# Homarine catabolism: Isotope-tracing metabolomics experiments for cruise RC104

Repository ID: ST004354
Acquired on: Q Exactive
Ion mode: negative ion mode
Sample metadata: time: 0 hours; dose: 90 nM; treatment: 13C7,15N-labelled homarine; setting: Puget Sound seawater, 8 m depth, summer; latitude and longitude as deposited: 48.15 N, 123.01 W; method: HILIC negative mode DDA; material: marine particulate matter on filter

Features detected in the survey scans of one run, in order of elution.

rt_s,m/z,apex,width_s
1375,61.115,9.9e4,16
1376,94.992,8.3e5,479
1376,131.035,2.3e5,9
1385,61.987,6.9e5,18
1385,190.974,2.2e5,498
1385,61.001,1.5e5,13
1389,75.993,4.6e5,17
1391,134.981,3.2e5,91
1394,132.056,6.4e5,15
1395,133.984,3.0e5,77
1396,61.115,1.2e5,17
1398,132.983,1.2e6,512
1398,61.001,1.9e5,9
1398,61.017,1.5e5,8
1400,74.992,3.7e6,545
1400,148.961,4.6e5,504
1400,206.952,1.4e5,495
1400,192.972,9.5e4,472
1401,90.970,2.5e6,551
1402,191.975,1.1e5,172
1403,255.233,2.4e5,7
1404,61.115,1.3e5,5
1409,75.993,4.3e5,43
1409,61.001,2.1e5,10
1411,172.062,9.3e4,71
1412,61.115,1.4e5,8
1413,61.987,7.5e5,57
1415,131.035,3.5e5,33
1415,116.024,2.1e5,29
1415,171.067,1.4e5,85
1419,61.017,1.2e5,6
1421,61.001,2.1e5,8
1424,131.035,3.1e5,14
1424,143.045,1.3e5,17
1424,122.023,9.7e4,30
1424,89.980,9.1e4,37
1427,146.071,9.7e4,106
1431,143.045,1.3e5,8
1433,174.066,9.1e4,80
1434,82.029,1.2e6,83
